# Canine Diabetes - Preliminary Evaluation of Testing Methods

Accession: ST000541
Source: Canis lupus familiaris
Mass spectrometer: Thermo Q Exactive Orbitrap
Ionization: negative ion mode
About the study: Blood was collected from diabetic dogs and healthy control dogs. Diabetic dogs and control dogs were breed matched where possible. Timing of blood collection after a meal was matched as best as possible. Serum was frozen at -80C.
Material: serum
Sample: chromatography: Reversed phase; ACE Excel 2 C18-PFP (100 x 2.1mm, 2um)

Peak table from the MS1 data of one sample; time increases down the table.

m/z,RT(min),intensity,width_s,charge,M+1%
126.031,0.94,1.4e5,3,-,-
99.009,0.94,1.3e5,4,-,-
264.062,0.94,1.2e5,3,-,-
258.064,0.94,3.8e5,3,1,9
357.180,0.94,1.4e5,2,1,18
518.285,0.94,7.9e4,2,-,-
501.194,0.95,5.5e5,2,1,22
274.091,0.95,2.2e5,3,1,12
208.986,0.95,2.0e5,2,-,-
367.208,0.95,1.5e5,2,-,-
662.299,0.95,1.1e5,2,1,24
142.999,0.95,9.9e4,2,-,-
572.303,0.95,9.6e4,2,-,-
318.081,0.95,9.4e4,3,-,-
528.314,0.95,9.0e4,2,1,34
447.175,0.95,8.3e4,2,-,-
362.070,0.95,2.5e5,3,-,-
348.059,0.95,1.7e5,3,1,15
247.063,0.95,1.6e5,3,1,7
217.046,0.95,1.5e5,4,-,-
368.083,0.95,1.5e5,3,1,17
452.066,0.95,1.1e5,3,-,-
417.118,0.95,1.0e5,2,-,-
281.015,0.95,1.9e5,3,-,-
226.996,0.95,1.8e5,3,-,-
327.123,0.95,1.3e5,2,-,-
468.031,0.95,1.0e5,3,-,-
155.046,0.96,4.3e5,2,1,8
280.140,0.96,2.6e5,2,1,13
334.198,0.96,2.5e5,2,1,18
311.062,0.96,7.9e4,2,-,-
277.995,0.96,1.2e5,2,-,-
151.007,0.96,9.9e4,3,-,-
125.036,0.96,9.5e4,3,-,-
306.027,0.96,7.8e4,3,-,-
176.994,0.97,1.4e5,5,-,-
211.066,0.97,9.7e4,2,-,-
155.874,0.97,1.9e5,1,-,-
285.070,0.97,1.8e5,3,-,-
231.052,0.97,1.6e5,3,-,-
157.872,0.97,1.4e5,1,-,-
263.088,0.97,1.4e5,2,-,-
98.949,0.97,6.1e5,3,-,-
307.053,0.97,4.4e5,2,-,-
241.081,0.97,4.0e5,3,1,7
102.019,0.97,3.9e5,3,-,-
100.946,0.97,2.4e5,3,-,-
231.012,0.97,1.5e5,5,-,-
188.002,0.97,1.4e5,2,-,-
253.034,0.98,2.2e5,2,-,-
278.063,0.98,1.7e5,3,1,12
188.068,0.98,2.3e5,3,-,-
145.062,0.98,1.9e5,3,-,-
124.007,0.98,1.8e5,3,-,-
88.965,0.99,1.8e5,6,-,-
276.041,0.99,1.1e5,2,-,-
187.022,0.99,2.2e5,5,-,-
280.104,0.99,1.4e5,3,1,16
264.830,1.00,5.6e5,2,1,7
287.836,1.00,3.7e5,2,1,11
169.953,1.00,9.5e4,3,-,-
229.861,1.00,9.4e4,2,-,-
241.823,1.00,4.0e5,3,-,-
243.820,1.00,2.7e5,4,-,-
218.817,1.00,2.6e5,5,-,-
220.814,1.00,2.5e5,5,-,-
206.854,1.00,2.3e5,4,-,-
222.811,1.00,9.2e4,5,-,-
115.934,1.00,8.1e4,2,-,-
89.011,1.01,1.4e5,2,-,-
208.851,1.01,9.7e4,3,-,-
178.880,1.01,3.7e5,12,-,-
256.991,1.01,2.4e5,3,-,-
180.879,1.01,1.8e5,12,-,-
269.123,1.01,7.8e4,2,-,-
118.051,1.02,3.0e5,2,-,-
190.072,1.02,1.9e5,3,-,-
188.093,1.02,8.3e4,5,-,-
276.109,1.02,7.8e4,2,-,-
112.040,1.03,8.3e4,6,-,-
89.010,1.03,1.9e5,10,-,-
156.975,1.03,6.5e5,20,-,-
239.077,1.03,2.7e5,2,1,10
190.928,1.03,2.2e5,12,-,-
164.947,1.03,1.4e5,22,-,-
229.048,1.03,8.6e4,2,-,-
126.020,1.04,3.1e5,4,-,-
197.808,1.04,2.8e5,6,-,-
195.811,1.04,2.4e5,6,-,-
100.988,1.04,1.2e5,5,-,-
234.026,1.04,8.0e4,5,-,-
115.004,1.05,2.8e5,4,-,-
244.992,1.05,1.4e5,3,-,-
199.805,1.05,1.4e5,6,-,-
128.010,1.06,1.4e5,2,-,-
198.936,1.06,1.2e5,12,1,7
216.930,1.06,9.8e4,13,-,-
178.054,1.06,3.3e5,3,-,-
146.939,1.06,1.7e5,11,-,-
222.008,1.06,1.5e5,4,-,-
298.917,1.06,1.4e5,6,-,-
264.965,1.07,9.7e4,4,-,-
163.025,1.07,2.2e5,5,-,-
293.081,1.07,1.4e5,3,1,12
139.051,1.08,1.4e5,2,-,-
192.979,1.08,9.3e4,3,-,-
196.073,1.09,4.6e5,2,1,10
236.969,1.09,2.1e5,3,-,-
225.044,1.09,3.1e5,2,1,11
247.093,1.09,1.8e5,3,1,11
263.052,1.09,1.4e5,3,-,-
149.045,1.09,1.0e5,4,-,-
172.941,1.10,1.8e5,13,-,-
157.872,1.10,1.1e5,6,-,-
175.025,1.10,5.8e5,2,1,8
185.845,1.10,3.9e5,5,-,-
215.015,1.10,1.9e5,2,-,-
240.928,1.10,8.8e4,10,-,-
131.035,1.10,4.5e5,3,1,6
191.020,1.10,4.3e5,3,1,7
168.981,1.10,3.0e5,2,-,-
262.002,1.10,3.0e5,4,-,-
132.995,1.10,2.9e5,3,-,-
246.030,1.10,2.5e5,3,-,-
242.943,1.10,1.5e5,10,-,-
259.986,1.10,8.6e4,4,-,-
160.062,1.11,2.9e5,3,1,7
100.988,1.11,1.3e5,4,-,-
190.036,1.11,9.9e4,3,-,-
184.059,1.11,9.2e4,3,-,-
152.986,1.11,8.1e4,2,-,-
183.848,1.11,6.3e5,5,1,2
218.946,1.11,3.7e5,12,-,-
146.961,1.11,2.2e5,12,-,-
155.874,1.11,1.7e5,6,-,-
151.007,1.11,1.3e5,2,-,-
97.004,1.11,9.9e4,4,-,-
148.955,1.12,2.4e5,5,-,-
204.980,1.12,1.3e5,11,-,-
251.973,1.12,8.2e4,4,-,-
164.836,1.12,2.9e5,8,-,-
250.986,1.12,1.7e5,2,-,-
248.960,1.13,1.7e5,2,-,-
193.018,1.13,1.5e5,2,-,-
233.028,1.13,1.4e5,2,-,-
226.978,1.13,1.2e5,2,-,-
193.950,1.13,8.4e4,2,-,-
180.973,1.13,2.1e5,11,-,-
187.022,1.13,3.6e5,2,1,6
231.012,1.13,2.3e5,2,1,5
322.898,1.13,1.4e5,13,-,-
248.993,1.13,1.2e5,2,-,-
145.062,1.14,5.1e5,3,1,7
103.004,1.14,4.0e5,7,-,-
163.061,1.14,1.6e5,10,-,-
176.994,1.14,1.5e5,3,-,-
215.104,1.14,3.4e5,2,1,10
130.051,1.15,1.8e5,2,-,-
418.903,1.15,1.4e5,13,-,-
146.939,1.15,1.1e5,3,-,-
198.936,1.15,8.0e4,2,-,-
203.067,1.16,1.3e5,4,-,-
217.053,1.16,8.6e4,1,-,-
197.808,1.17,1.5e5,1,-,-
252.018,1.17,9.0e4,2,-,-
155.010,1.17,3.2e5,3,-,-
88.965,1.17,2.1e5,7,-,-
158.046,1.17,1.8e5,2,-,-
98.024,1.17,1.8e5,4,-,-
298.917,1.17,1.4e5,4,-,-
111.020,1.17,1.3e5,3,-,-
161.009,1.17,1.7e5,2,-,-
74.024,1.17,1.5e5,3,-,-
224.999,1.17,1.3e5,4,-,-
242.979,1.17,7.8e4,2,-,-
278.124,1.18,5.0e5,1,-,-
115.040,1.18,2.5e5,8,-,-
146.046,1.18,2.3e5,3,-,-
147.086,1.18,2.0e5,3,-,-
188.093,1.18,1.5e5,1,-,-
148.007,1.18,1.1e5,1,-,-
188.056,1.18,8.3e4,1,-,-
217.083,1.18,2.1e5,1,-,-
330.996,1.18,1.5e5,5,-,-
313.004,1.18,1.1e5,3,-,-
210.088,1.18,9.0e4,1,-,-
159.030,1.18,8.5e4,4,-,-
232.939,1.18,2.8e5,5,-,-
88.966,1.18,2.8e5,10,-,-
88.012,1.18,1.7e5,1,-,-
202.978,1.18,1.1e5,5,-,-
178.994,1.19,3.1e5,5,-,-
88.900,1.19,1.4e5,1,-,-
202.041,1.19,4.9e5,5,-,-
264.012,1.19,1.3e5,3,-,-
270.944,1.19,1.1e5,3,-,-
268.978,1.19,1.1e5,3,-,-
92.025,1.19,8.6e4,1,-,-
112.004,1.19,8.3e4,7,-,-
208.974,1.19,4.2e5,5,-,-
203.014,1.19,3.6e5,4,-,-
92.007,1.19,2.7e5,33,-,-
375.022,1.19,1.4e5,3,-,-
208.983,1.19,1.1e5,5,-,-
129.017,1.20,6.5e5,5,-,-
306.962,1.20,2.4e5,3,-,-
203.043,1.20,1.0e5,4,-,-
208.954,1.20,9.8e4,2,-,-
197.022,1.20,9.6e4,2,-,-
96.969,1.20,6.2e5,23,-,-
306.998,1.20,3.0e5,5,-,-
220.976,1.20,1.8e5,5,-,-
231.031,1.20,1.3e5,3,-,-
251.077,1.20,1.2e5,3,-,-
350.952,1.20,1.2e5,2,-,-
224.023,1.21,6.6e5,2,-,-
262.972,1.21,4.3e5,6,-,-
269.088,1.21,2.0e5,4,-,-
269.025,1.21,2.0e5,5,-,-
168.041,1.21,1.3e5,1,-,-
245.028,1.21,1.3e5,2,-,-
218.982,1.21,5.0e5,8,-,-
188.949,1.21,4.1e5,4,-,-
148.980,1.21,3.4e5,6,-,-
264.966,1.21,3.2e5,4,-,-
253.094,1.21,2.6e5,2,-,-
258.096,1.21,1.8e5,1,-,-
228.049,1.21,1.6e5,3,-,-
313.052,1.21,1.3e5,1,-,-
217.012,1.21,1.2e5,1,-,-
193.035,1.21,2.4e5,2,-,-
115.021,1.21,2.2e5,5,-,-
126.998,1.21,1.9e5,2,-,-
144.030,1.21,1.7e5,4,-,-
307.035,1.22,5.4e5,5,1,8
232.975,1.22,4.9e5,5,-,-
221.078,1.22,4.7e5,1,-,-
244.991,1.22,4.5e5,4,-,-
112.999,1.22,2.9e5,441,-,-
88.040,1.22,2.8e5,2,-,-
100.988,1.22,2.2e5,4,-,-
105.019,1.22,2.1e5,4,-,-
103.015,1.22,1.7e5,37,-,-
117.019,1.22,6.6e5,4,-,-
71.013,1.22,5.6e5,4,-,-
125.001,1.22,4.5e5,4,-,-
221.012,1.22,2.6e5,4,-,-
115.004,1.22,2.2e5,4,-,-
188.056,1.22,1.1e5,1,-,-
231.967,1.22,9.5e4,2,-,-
210.088,1.22,3.3e5,1,-,-
128.035,1.22,2.2e5,4,-,-
278.981,1.22,1.8e5,5,-,-
202.005,1.22,1.6e5,5,-,-
148.007,1.22,1.4e5,2,-,-
163.061,1.22,1.4e5,1,-,-
243.060,1.22,1.2e5,2,-,-
323.007,1.22,1.1e5,2,-,-
231.049,1.22,1.1e5,1,-,-
217.083,1.23,6.8e5,2,-,-
188.093,1.23,3.8e5,1,-,-
368.119,1.23,3.0e5,2,-,-
158.015,1.23,1.2e5,2,-,-
145.014,1.23,1.9e5,3,-,-
314.101,1.23,1.1e5,1,-,-
180.060,1.23,7.9e4,2,-,-
84.009,1.23,1.4e5,10,-,-
234.135,1.23,9.9e4,1,-,-
324.093,1.24,2.5e5,2,-,-
173.009,1.24,1.3e5,2,-,-
148.025,1.24,9.3e4,3,-,-
102.020,1.24,8.0e4,1,-,-
88.004,1.24,2.5e5,5,-,-
169.062,1.25,1.7e5,3,-,-
176.056,1.25,1.5e5,3,-,-
178.920,1.25,9.0e4,3,-,-
178.054,1.25,6.1e5,2,-,-
286.115,1.25,7.8e4,2,-,-
91.028,1.25,2.6e5,2,-,-
208.954,1.26,1.1e5,3,-,-
247.057,1.26,2.0e5,3,1,6
165.023,1.26,2.0e5,3,-,-
299.086,1.26,1.4e5,3,1,6
89.075,1.26,8.3e4,1,-,-
178.884,1.27,1.1e5,18,-,-
133.051,1.27,5.4e5,2,1,5
277.068,1.27,5.2e5,3,1,12
299.050,1.27,2.3e5,2,-,-
245.031,1.27,1.1e5,3,-,-
146.028,1.28,8.1e4,4,-,-
175.024,1.28,7.8e4,4,-,-
206.067,1.29,1.0e5,2,-,-
192.034,1.30,2.4e5,3,-,-
217.119,1.30,1.1e5,3,-,-
178.054,1.31,5.5e5,2,-,-
146.046,1.31,3.3e5,4,1,6
197.808,1.32,3.0e5,6,-,-
195.811,1.32,2.4e5,5,-,-
255.822,1.32,1.4e5,4,-,-
199.805,1.32,1.3e5,5,-,-
257.819,1.32,1.2e5,2,-,-
100.988,1.32,8.6e4,1,-,-
351.057,1.33,2.2e5,5,1,14
89.075,1.34,8.6e4,2,-,-
291.083,1.35,4.7e5,3,1,11
245.078,1.35,3.6e5,3,1,11
111.020,1.35,5.4e5,3,1,5
335.073,1.35,2.2e5,3,1,15
146.947,1.35,2.1e5,32,-,-
102.957,1.37,2.3e5,30,-,-
281.054,1.37,5.1e5,3,1,12
144.030,1.37,1.4e5,5,-,-
100.988,1.37,1.3e5,3,-,-
418.903,1.38,1.6e5,18,-,-
148.955,1.38,1.8e5,7,-,-
210.972,1.38,1.2e5,4,-,-
169.018,1.38,8.4e4,5,-,-
278.001,1.38,3.3e5,4,1,8
221.941,1.38,1.6e5,7,-,-
293.974,1.38,1.2e5,4,-,-
260.021,1.38,1.1e5,3,1,7
132.995,1.39,2.3e5,3,-,-
321.991,1.39,1.1e5,3,-,-
284.018,1.39,8.4e4,3,-,-
164.836,1.39,2.4e5,17,-,-
164.039,1.39,2.2e5,9,-,-
100.988,1.39,1.3e5,2,-,-
97.004,1.39,1.1e5,4,-,-
153.030,1.41,1.4e5,3,-,-
222.936,1.41,1.1e5,17,-,-
195.033,1.41,1.2e5,3,-,-
131.046,1.41,1.1e5,3,-,-
341.028,1.42,1.3e5,3,-,-
355.039,1.42,1.3e5,3,1,8
311.050,1.42,2.0e5,3,-,-
134.047,1.43,9.9e4,3,-,-
126.936,1.44,8.0e4,9,-,-
204.088,1.44,1.7e5,5,-,-
334.921,1.44,8.2e4,9,-,-
88.966,1.46,1.8e5,2,-,-
195.811,1.46,1.4e5,4,-,-
314.897,1.47,9.1e4,18,-,-
204.980,1.48,1.2e5,17,-,-
257.819,1.48,1.0e5,4,-,-
196.921,1.48,8.4e4,8,-,-
197.808,1.48,1.9e5,4,-,-
255.822,1.48,1.2e5,4,-,-
144.992,1.48,1.0e5,11,-,-
199.805,1.48,9.1e4,4,-,-
298.917,1.49,2.1e5,17,-,-
89.010,1.49,2.0e5,18,-,-
278.980,1.50,9.4e4,4,-,-
135.012,1.51,8.3e4,3,-,-
166.924,1.52,8.8e4,19,-,-
164.927,1.52,2.5e5,29,-,-
420.126,1.53,7.8e4,2,-,-
300.084,1.54,4.5e5,4,1,14
347.073,1.54,2.4e5,4,-,-
180.973,1.54,2.1e5,30,-,-
132.868,1.54,1.6e5,8,-,-
637.196,1.54,9.6e4,3,1,24
408.063,1.54,8.8e4,4,-,-
430.071,1.54,3.1e5,4,-,-
178.977,1.54,9.3e4,17,-,-
574.163,1.54,9.3e4,3,1,37
334.089,1.54,4.7e5,3,-,-
408.089,1.54,3.9e5,4,1,16
340.076,1.54,3.9e5,4,1,13
416.062,1.54,2.2e5,4,1,21
256.094,1.54,1.6e5,3,1,18
270.073,1.54,1.4e5,3,1,7
376.053,1.54,1.3e5,4,1,10
373.100,1.54,1.3e5,3,-,-
360.068,1.54,1.2e5,3,1,23
302.100,1.54,1.0e5,3,-,-
301.068,1.55,6.5e5,4,1,14
390.079,1.55,4.2e5,4,-,-
316.079,1.55,3.5e5,3,1,14
581.162,1.55,3.3e5,3,1,25
545.185,1.55,3.1e5,2,1,22
335.083,1.55,2.0e5,4,1,13
573.180,1.55,1.5e5,3,-,-
152.978,1.55,1.2e5,31,-,-
104.954,1.55,9.2e4,30,-,-
448.052,1.55,8.1e4,4,-,-
140.046,1.55,1.0e5,3,-,-
659.178,1.55,8.3e4,3,1,45
242.943,1.56,1.8e5,19,-,-
406.147,1.56,1.4e5,3,-,-
412.148,1.56,1.1e5,2,1,25
329.063,1.56,8.6e4,3,-,-
202.072,1.56,8.1e4,3,-,-
119.035,1.56,8.0e4,5,-,-
139.051,1.57,5.8e5,3,-,-
440.142,1.57,1.7e5,2,1,26
100.988,1.57,1.7e5,9,-,-
134.865,1.57,1.5e5,13,-,-
399.034,1.57,8.4e4,4,-,-
191.020,1.57,9.5e4,6,-,-
123.056,1.57,3.7e5,3,1,7
